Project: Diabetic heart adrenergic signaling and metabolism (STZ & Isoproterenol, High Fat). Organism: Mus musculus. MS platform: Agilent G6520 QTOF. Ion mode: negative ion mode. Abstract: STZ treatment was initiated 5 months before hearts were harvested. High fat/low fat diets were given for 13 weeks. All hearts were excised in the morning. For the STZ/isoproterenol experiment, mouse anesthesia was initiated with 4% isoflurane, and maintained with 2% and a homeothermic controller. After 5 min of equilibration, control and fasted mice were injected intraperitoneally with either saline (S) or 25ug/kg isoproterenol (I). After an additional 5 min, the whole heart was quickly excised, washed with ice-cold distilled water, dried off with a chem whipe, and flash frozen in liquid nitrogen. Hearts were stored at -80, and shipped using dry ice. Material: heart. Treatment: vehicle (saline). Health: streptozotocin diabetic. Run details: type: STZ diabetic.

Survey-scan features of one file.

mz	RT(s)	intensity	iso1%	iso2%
194.898	943	9.7e2	-	-
330.046	943	8.2e2	-	-
116.952	946	1.5e3	-	-
345.061	949	1.5e3	-	-
329.053	950	1.2e3	-	-
249.019	950	1.1e3	-	-
255.063	951	1.5e3	-	-
198.943	952	1.1e3	-	-
346.022	952	8.2e2	-	-
156.932	956	8.3e2	-	-
461.254	957	1.2e3	-	-
513.275	957	1.1e3	-	-
249.024	957	1.0e3	-	-
447.254	959	1.1e3	-	-
288.896	959	1.0e3	-	-
283.250	960	2.1e3	-	-
112.044	960	1.0e3	-	-
194.905	960	8.6e2	-	-
173.948	961	8.9e2	-	-
714.139	966	2.5e3	27	-
487.262	969	2.5e3	-	-
116.949	971	1.4e3	-	-
280.225	971	9.1e2	-	-
161.984	973	1.0e3	-	-
463.249	973	8.3e2	-	-
78.953	974	2.7e3	-	-
488.257	974	9.1e2	-	-
197.957	974	8.2e2	-	-
515.269	983	9.0e2	-	-
807.961	984	2.3e3	-	-
256.223	986	8.7e2	-	-
122.962	988	1.2e3	-	-
280.222	989	1.3e3	-	-
249.023	994	9.3e2	-	-
194.898	995	1.2e3	-	-
461.253	996	1.4e3	-	-
581.344	996	8.6e2	-	-
461.258	997	1.3e3	-	-
116.950	998	1.1e3	-	-
714.138	999	3.2e3	32	-
214.904	1001	9.1e2	-	-
122.960	1004	1.4e3	-	-
274.041	1004	9.3e2	-	-
247.029	1004	1.9e3	-	-
470.241	1004	8.3e2	-	-
194.900	1005	1.3e3	-	-
581.344	1006	9.8e2	-	-
449.271	1007	1.1e3	-	-
274.036	1008	1.1e3	-	-
325.008	1011	1.8e3	-	-
503.256	1014	9.8e2	-	-
174.945	1014	8.8e2	-	-
489.261	1018	1.4e3	-	-
1112.948	1022	1.1e3	-	-
447.255	1023	1.2e3	-	-
434.279	1023	1.1e3	-	-
249.020	1024	8.2e2	-	-
328.041	1025	9.1e2	-	-
488.265	1025	8.3e2	-	-
194.897	1027	1.3e3	-	-
174.944	1027	1.1e3	-	-
256.222	1030	9.7e2	-	-
693.944	1031	8.8e2	-	-
325.007	1035	1.7e3	-	-
515.262	1035	9.5e2	-	-
461.251	1038	1.5e3	-	-
274.040	1041	1.0e3	-	-
435.261	1041	9.1e2	-	-
248.958	1041	9.1e2	-	-
938.967	1041	8.4e2	-	-
116.949	1042	1.4e3	-	-
463.258	1042	8.7e2	-	-
431.212	1044	1.3e3	-	-
461.257	1046	1.5e3	-	-
307.062	1049	1.4e3	-	-
501.243	1050	8.7e2	-	-
435.262	1053	8.9e2	-	-
287.897	1055	1.1e3	-	-
138.934	1056	1.8e3	-	-
343.195	1058	1.1e3	-	-
447.253	1058	1.0e3	-	-
201.013	1058	8.2e2	-	-
463.254	1059	8.7e2	-	-
447.257	1062	8.8e2	-	-
449.270	1065	1.1e3	-	-
155.937	1067	9.5e2	-	-
307.065	1068	1.2e3	-	-
434.277	1070	9.3e2	-	-
194.896	1071	1.4e3	-	-
447.250	1071	8.5e2	-	-
345.074	1073	1.1e3	-	-
203.055	1074	9.9e2	-	-
433.277	1075	3.0e3	-	-
258.909	1075	2.0e3	-	-
217.074	1078	1.1e3	-	-
449.275	1078	9.8e2	-	-
174.944	1080	1.3e3	-	-
274.866	1080	8.7e2	-	-
315.166	1081	1.4e3	-	-
217.071	1082	1.1e3	-	-
288.895	1083	3.6e3	-	-
234.910	1083	3.1e3	-	-
194.899	1083	1.6e3	-	-
463.250	1083	9.7e2	-	-
289.894	1083	8.6e2	-	-
210.919	1085	2.4e3	-	-
325.011	1085	1.4e3	-	-
156.933	1086	1.2e3	-	-
229.071	1088	2.5e3	-	-
268.887	1088	1.2e3	-	-
174.946	1088	1.1e3	-	-
447.042	1089	1.4e3	-	-
503.249	1089	8.4e2	-	-
116.948	1090	1.4e3	-	-
390.235	1090	9.6e2	-	-
463.015	1090	8.6e2	-	-
447.256	1091	8.7e2	-	-
461.252	1092	1.8e3	-	-
245.100	1092	1.3e3	-	-
434.277	1092	1.0e3	-	-
253.036	1094	3.0e3	-	-
252.041	1094	1.4e3	-	-
304.047	1094	1.3e3	-	-
233.911	1096	3.3e3	-	-
607.258	1096	2.7e3	39	-
214.903	1097	1.7e3	-	-
352.064	1098	2.9e3	-	-
245.100	1100	1.8e3	-	-
281.030	1100	1.8e3	-	-
340.042	1101	1.7e3	-	-
177.024	1102	1.3e3	-	-
449.271	1102	1.1e3	-	-
231.085	1103	1.4e3	-	-
196.893	1103	1.3e3	-	-
447.250	1103	9.1e2	-	-
938.967	1103	8.8e2	-	-
581.241	1105	1.5e3	-	-
112.980	1105	1.0e3	-	-
366.870	1105	8.9e2	-	-
635.294	1106	1.8e3	40	-
173.947	1106	1.2e3	-	-
408.263	1106	9.4e2	-	-
275.088	1106	8.3e2	-	-
287.897	1107	1.5e3	-	-
134.883	1107	9.9e2	-	-
310.886	1109	1.7e3	-	-
257.069	1109	9.1e2	-	-
407.262	1110	2.9e3	-	-
292.877	1110	2.5e3	-	-
579.229	1110	1.7e3	-	-
247.031	1110	1.1e3	-	-
345.082	1110	8.7e2	-	-
312.889	1110	8.2e2	-	-
377.120	1112	1.4e3	-	-
198.941	1113	1.4e3	-	-
325.009	1113	1.2e3	-	-
145.051	1114	1.2e3	-	-
553.211	1114	9.3e2	-	-
232.067	1114	8.3e2	-	-
364.872	1115	1.6e3	-	-
243.087	1115	1.2e3	-	-
309.087	1115	9.8e2	-	-
393.117	1116	1.6e3	-	-
189.042	1117	2.4e3	-	-
227.055	1117	1.5e3	-	-
311.023	1117	9.2e2	-	-
231.053	1118	3.6e3	-	-
194.899	1118	1.2e3	-	-
144.058	1118	9.6e2	-	-
205.060	1119	1.8e3	-	-
233.066	1119	1.4e3	-	-
189.048	1120	2.0e3	-	-
71.009	1120	1.9e3	-	-
635.093	1121	8.6e2	-	-
218.056	1122	2.9e3	-	-
203.051	1123	2.6e3	-	-
156.020	1124	1.3e3	-	-
112.037	1125	1.4e3	-	-
194.904	1125	9.6e2	-	-
160.832	1125	8.7e2	-	-
114.012	1126	1.8e3	-	-
88.034	1126	1.5e3	-	-
709.920	1126	1.4e3	-	-
336.881	1126	1.2e3	-	-
644.005	1127	2.3e3	28	-
287.896	1127	1.2e3	-	-
629.076	1127	1.1e3	-	-
489.261	1127	1.0e3	-	-
205.051	1128	1.0e3	-	-
161.036	1129	2.6e3	-	-
82.060	1130	3.8e3	-	-
145.043	1130	3.7e3	-	-
126.047	1130	2.7e3	-	-
250.991	1130	2.6e3	-	-
401.081	1130	8.5e2	-	-
177.029	1131	2.0e3	-	-
328.965	1131	2.0e3	-	-
103.033	1131	1.8e3	-	-
536.046	1131	1.7e3	-	-
226.004	1131	1.1e3	-	-
